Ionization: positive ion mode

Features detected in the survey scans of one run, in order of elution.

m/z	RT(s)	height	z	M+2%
112.519	525	2.4e1	-	-
100.014	525	1.0e1	-	-
143.038	525	8.1e0	-	-
156.973	525	2.4e1	-	-
143.954	525	1.4e1	-	-
101.048	525	9.1e0	-	-
124.964	526	5.1e0	-	-
128.956	527	4.6e1	-	-
308.203	527	4.1e0	-	-
115.964	528	9.4e0	-	-
153.969	528	9.3e0	-	-
114.014	528	3.8e0	-	-
130.972	529	9.9e1	-	-
165.994	529	1.3e1	-	-
110.517	529	8.7e0	-	-
146.980	529	3.0e0	-	-
111.524	530	3.5e1	-	-
169.982	532	2.0e1	-	-
113.969	533	5.1e1	-	-
140.996	533	2.0e1	-	-
110.020	533	4.9e1	-	-
182.989	533	3.1e1	-	-
200.006	533	1.7e1	-	-
288.283	533	9.1e0	-	-
274.877	535	6.1e0	-	-
101.509	536	3.2e0	-	-
143.960	537	1.7e1	-	-
102.105	537	6.4e0	-	-
100.011	537	9.0e0	-	-
130.973	538	9.6e1	-	-
154.992	538	2.5e1	-	-
110.518	538	1.1e1	-	-
283.913	538	3.0e0	-	-
139.032	539	1.0e1	-	-
128.960	540	4.4e1	-	-
403.828	540	3.3e0	-	-
101.082	540	1.1e1	-	-
141.965	541	6.8e1	-	-
112.962	541	1.3e1	-	-
288.287	541	8.0e0	-	-
425.175	542	1.2e1	-	-
404.217	542	5.8e1	-	-
410.174	543	9.3e1	-	-
489.099	543	1.8e1	-	-
147.070	543	1.1e1	-	-
129.051	543	1.0e1	-	-
144.981	543	9.1e0	-	-
111.980	544	1.5e1	-	-
486.101	544	5.7e1	-	-
105.071	544	4.6e1	-	-
143.958	544	1.4e1	-	-
113.970	545	4.4e1	-	-
115.962	545	9.3e0	-	-
796.341	545	4.6e1	-	-
101.072	545	1.6e1	-	-
142.981	545	1.3e1	-	-
130.969	546	1.0e2	-	-
149.952	546	1.6e1	-	-
126.974	546	8.6e0	-	-
236.938	546	1.5e1	-	-
419.233	547	7.6e1	-	-
288.282	547	7.9e0	-	-
411.169	548	2.3e1	-	-
267.120	548	3.1e1	-	-
112.517	548	2.1e1	-	-
129.051	548	1.1e1	-	-
111.522	549	2.9e1	-	-
206.997	549	6.0e0	-	-
144.986	550	9.0e0	-	-
113.966	550	5.2e1	-	-
143.957	550	1.6e1	-	-
176.993	550	7.3e0	-	-
130.973	552	9.3e1	-	-
241.901	552	2.2e1	-	-
172.981	552	2.1e1	-	-
121.071	552	4.8e1	-	-
139.031	552	1.5e1	-	-
100.014	552	1.0e1	-	-
165.997	552	6.1e0	-	-
171.992	554	2.3e1	-	-
101.042	554	5.7e0	-	-
419.239	554	6.5e1	-	-
176.968	555	7.1e0	-	-
275.938	555	6.1e0	-	-
128.951	556	2.9e1	-	-
111.980	556	1.1e1	-	-
184.990	556	3.9e1	-	-
113.016	557	1.5e1	-	-
282.906	557	1.1e1	-	-
141.961	558	6.1e1	-	-
110.022	558	5.9e1	-	-
139.992	558	1.7e1	-	-
234.958	558	6.6e0	-	-
101.079	559	9.3e0	-	-
304.888	559	8.1e0	-	-
182.976	559	3.0e1	-	-
319.058	559	6.1e0	-	-
147.004	559	4.1e0	-	-
143.963	560	2.8e1	-	-
130.973	560	9.3e1	-	-
130.970	561	8.3e1	-	-
172.984	561	1.8e1	-	-
391.262	561	5.1e0	-	-
100.512	562	2.7e1	-	-
186.961	562	9.6e1	-	-
144.985	563	1.0e1	-	-
157.037	563	4.7e0	-	-
101.509	564	5.1e0	-	-
187.956	565	7.1e0	-	-
113.968	566	4.1e1	-	-
156.969	566	2.4e1	-	-
306.867	566	4.1e0	-	-
100.012	566	1.2e1	-	-
141.961	567	5.2e1	-	-
101.068	567	1.9e1	-	-
110.515	567	1.0e1	-	-
111.522	568	3.3e1	-	-
147.974	568	1.1e1	-	-
145.946	568	1.7e1	-	-
130.971	569	8.6e1	-	-
184.991	569	4.2e1	-	-
111.983	569	1.6e1	-	-
113.969	570	3.8e1	-	-
169.969	570	1.2e1	-	-
202.954	570	4.1e0	-	-
241.892	571	2.7e1	-	-
139.032	571	1.3e1	-	-
140.961	571	9.1e0	-	-
157.052	571	5.1e0	-	-
258.880	572	2.0e1	-	-
241.887	573	2.8e1	-	-
112.972	573	7.1e0	-	-
141.966	573	7.0e1	-	-
110.020	573	5.8e1	-	-
100.512	573	3.5e1	-	-
101.512	573	5.1e0	-	-
306.916	573	4.1e0	-	-
130.970	575	8.2e1	-	-
115.958	576	7.1e0	-	-
154.997	578	3.2e1	-	-
102.015	578	8.1e0	-	-
182.994	579	3.8e1	-	-
159.969	579	2.6e1	-	-
119.059	579	6.1e0	-	-
186.968	580	9.7e1	-	-
100.510	580	2.4e1	-	-
157.997	580	2.3e1	-	-
156.973	581	2.4e1	-	-
114.981	581	1.3e1	-	-
110.023	582	5.3e1	-	-
167.013	582	4.1e0	-	-
128.953	583	3.6e1	-	-
113.016	583	1.8e1	-	-
109.023	583	4.1e0	-	-
285.890	584	4.1e0	-	-
113.969	584	5.4e1	-	-
111.517	584	2.0e1	-	-
221.047	584	3.0e0	-	-
153.998	586	9.1e0	-	-
126.973	586	7.1e0	-	-
284.933	586	7.1e0	-	-
130.012	587	1.5e1	-	-
140.993	588	1.8e1	-	-
112.522	588	1.7e1	-	-
160.973	588	7.1e0	-	-
148.972	588	4.1e0	-	-
141.964	589	7.1e1	-	-
149.956	589	1.9e1	-	-
100.016	589	7.7e0	-	-
182.986	590	3.4e1	-	-
165.086	591	3.0e0	-	-
119.065	592	5.1e0	-	-
154.994	592	2.6e1	-	-
126.967	593	8.1e0	-	-
193.918	593	3.0e0	-	-
113.020	594	1.4e1	-	-
111.520	595	2.9e1	-	-
171.991	595	2.7e1	-	-
128.958	596	3.5e1	-	-
172.002	596	2.4e1	-	-
130.014	596	1.9e1	-	-
100.022	597	5.3e0	-	-
102.022	597	1.7e1	-	-
184.991	598	5.0e1	-	-
111.525	599	3.5e1	-	-
100.508	599	2.6e1	-	-
141.007	599	1.8e1	-	-
101.017	599	5.1e0	-	-
437.190	600	1.2e1	-	-
113.970	600	4.8e1	-	-
253.913	600	6.1e0	-	-
114.022	601	6.1e0	-	-
113.964	602	4.1e1	-	-
129.959	602	6.1e0	-	-
111.537	603	2.0e1	-	-
149.970	603	1.4e1	-	-
275.901	603	1.2e1	-	-
101.073	604	1.7e1	-	-
131.961	604	6.2e0	-	-
129.033	605	3.0e0	-	-
